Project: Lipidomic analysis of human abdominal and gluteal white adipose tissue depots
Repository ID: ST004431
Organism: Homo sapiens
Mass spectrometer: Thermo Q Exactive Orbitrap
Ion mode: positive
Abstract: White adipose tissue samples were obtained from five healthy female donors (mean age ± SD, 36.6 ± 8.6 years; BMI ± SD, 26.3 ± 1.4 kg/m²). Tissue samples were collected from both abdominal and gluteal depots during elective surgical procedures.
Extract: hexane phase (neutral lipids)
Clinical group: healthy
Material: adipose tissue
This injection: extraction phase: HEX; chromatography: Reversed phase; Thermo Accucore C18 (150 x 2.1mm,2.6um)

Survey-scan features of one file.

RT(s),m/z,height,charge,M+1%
212,332.280,4.0e5,-,-
212,548.348,5.2e4,-,-
214,333.301,2.2e5,-,-
214,285.335,2.0e5,-,-
214,377.327,1.4e5,-,-
214,746.564,1.2e5,1,41
214,356.390,7.3e4,-,-
214,739.630,5.5e4,-,-
214,792.673,5.1e4,-,-
214,427.390,5.1e4,-,-
214,872.772,5.0e4,-,-
214,505.129,4.3e4,-,-
217,428.338,6.1e5,1,26
217,509.876,5.1e4,-,-
220,394.354,5.3e5,1,12
220,430.390,5.3e5,1,26
220,421.337,1.8e5,-,-
220,485.362,1.7e5,-,-
220,427.358,1.0e5,-,-
220,261.222,4.5e4,-,-
222,734.022,5.9e4,-,-
222,862.787,5.1e4,-,-
222,272.223,4.6e4,-,-
225,654.334,6.6e5,1,38
225,357.312,2.9e5,-,-
225,637.307,1.9e5,1,39
225,484.418,8.8e4,-,-
225,325.273,4.7e4,-,-
228,601.524,5.3e4,-,-
230,466.427,2.1e5,-,-
230,474.344,5.7e4,-,-
230,586.542,5.3e4,-,-
230,300.254,5.0e4,-,-
230,343.249,4.2e4,-,-
233,375.323,3.5e5,1,21
233,384.312,3.3e5,-,-
233,353.342,2.2e5,-,-
233,484.438,2.1e5,-,-
233,446.349,1.2e5,-,-
233,400.182,1.2e5,-,-
233,398.400,1.0e5,-,-
233,419.319,7.3e4,-,-
233,656.340,6.7e4,-,-
233,642.533,6.4e4,-,-
233,585.478,4.6e4,-,-
236,328.358,1.0e5,-,-
236,370.369,8.8e4,-,-
236,325.238,7.1e4,-,-
236,901.807,6.2e4,-,-
236,287.149,5.0e4,-,-
238,256.264,2.4e5,-,-
238,453.344,8.8e4,-,-
238,672.527,6.2e4,-,-
238,336.130,5.5e4,-,-
241,682.365,3.0e5,1,44
241,378.359,7.1e4,-,-
241,315.273,5.7e4,-,-
244,358.369,5.8e5,1,23
244,298.348,2.4e5,-,-
244,429.262,7.0e4,-,-
246,554.178,5.4e5,1,45
246,300.290,4.8e5,-,-
246,371.102,1.9e5,-,-
246,313.367,1.2e5,-,-
246,628.500,8.5e4,-,-
246,327.217,7.9e4,-,-
246,363.871,6.7e4,-,-
246,582.209,6.7e4,-,-
246,374.064,5.4e4,-,-
246,327.202,4.9e4,-,-
249,399.179,5.7e5,-,-
249,518.371,2.4e5,-,-
249,523.326,1.7e5,-,-
249,541.452,6.8e4,-,-
249,919.817,6.0e4,-,-
249,514.879,5.9e4,-,-
249,268.200,5.2e4,-,-
249,536.408,5.0e4,-,-
252,430.390,4.6e5,1,24
252,584.474,1.4e5,-,-
252,711.507,1.2e5,2,78
252,580.435,7.2e4,-,-
254,496.422,2.7e5,1,30
254,689.494,1.8e5,-,-
254,466.412,7.8e4,-,-
254,733.520,7.5e4,-,-
254,371.328,6.9e4,-,-
254,964.716,6.1e4,-,-
254,396.368,5.2e4,-,-
254,261.112,5.2e4,-,-
257,667.481,2.1e5,2,73
257,301.294,9.9e4,-,-
257,385.276,6.6e4,-,-
257,388.395,6.1e4,-,-
257,627.541,6.1e4,-,-
257,342.374,6.0e4,-,-
257,509.876,5.2e4,-,-
260,452.396,3.2e5,1,27
260,385.211,1.3e5,-,-
260,369.385,6.4e4,-,-
260,317.306,5.2e4,-,-
262,368.221,1.0e5,-,-
262,270.316,8.8e4,-,-
262,514.393,5.1e4,-,-
265,408.370,3.8e5,1,26
265,645.468,2.7e5,2,74
265,393.290,1.5e5,-,-
265,689.996,1.2e5,-,-
265,282.280,9.6e4,-,-
268,459.267,6.5e5,-,-
268,504.325,4.2e5,-,-
268,601.441,3.7e5,2,66
268,623.454,3.1e5,2,68
268,305.913,1.6e5,-,-
268,477.098,1.0e5,-,-
268,391.343,8.9e4,-,-
268,456.142,7.9e4,-,-
268,499.080,6.9e4,-,-
268,861.601,6.4e4,-,-
270,579.428,4.1e5,2,56
270,270.280,1.7e5,-,-
270,400.380,8.8e4,-,-
270,906.847,6.1e4,-,-
270,364.297,6.0e4,-,-
270,314.343,6.0e4,-,-
270,833.641,5.8e4,-,-
273,352.247,2.0e5,-,-
273,458.422,1.7e5,-,-
273,836.090,7.8e4,-,-
273,482.857,6.3e4,-,-
276,364.343,4.5e5,-,-
276,535.402,3.9e5,2,64
276,347.316,2.5e5,-,-
276,385.236,9.6e4,-,-
276,385.380,6.9e4,-,-
276,372.067,6.5e4,-,-
278,557.415,4.0e5,2,69
278,408.310,1.8e5,-,-
278,431.385,1.7e5,-,-
278,577.746,1.0e5,-,-
278,346.881,8.9e4,-,-
278,514.879,6.1e4,-,-
278,447.850,5.4e4,-,-
281,513.389,3.2e5,2,60
281,491.376,2.9e5,2,52
281,363.294,2.8e5,-,-
281,563.070,1.4e5,3,104
281,427.390,7.6e4,-,-
284,303.290,3.0e5,-,-
284,519.044,2.3e5,-,-
284,325.272,1.7e5,-,-
284,320.317,1.5e5,-,-
284,504.703,1.2e5,3,61
284,372.167,7.0e4,-,-
286,748.037,4.1e5,-,-
286,791.562,2.2e5,-,-
286,534.054,1.7e5,-,-
286,469.864,1.3e5,-,-
286,476.360,8.4e4,-,-
286,519.713,8.1e4,-,-
289,920.690,9.3e4,-,-
289,964.716,6.6e4,-,-
289,586.543,5.6e4,-,-
292,392.266,2.0e5,-,-
292,744.585,1.5e5,-,-
292,568.479,1.2e5,-,-
292,414.184,1.1e5,-,-
292,876.664,1.1e5,-,-
292,356.279,9.0e4,-,-
292,771.053,6.2e4,-,-
292,544.423,5.5e4,-,-
294,726.024,6.0e5,2,52
294,469.363,2.6e5,-,-
294,363.252,2.1e5,-,-
294,447.349,1.3e5,-,-
294,490.376,1.3e5,-,-
294,578.081,9.7e4,-,-
294,414.869,8.7e4,-,-
294,592.421,7.7e4,-,-
294,414.322,6.8e4,-,-
294,749.040,6.5e4,-,-
297,362.299,8.6e5,2,56
297,723.590,4.1e5,1,37
297,519.375,3.8e5,-,-
297,468.359,2.8e5,-,-
297,813.575,1.4e5,2,94
297,832.637,1.3e5,-,-
297,835.588,9.6e4,-,-
297,534.388,8.4e4,-,-
297,332.280,8.3e4,-,-
297,269.175,5.4e4,-,-
300,682.499,4.2e5,-,-
300,340.285,3.6e5,-,-
300,548.395,1.9e5,3,90
300,460.294,6.8e4,-,-
300,652.553,6.3e4,-,-
302,458.422,4.2e5,1,26
302,792.064,1.9e5,2,49
302,422.385,8.5e4,-,-
305,593.945,1.5e6,-,-
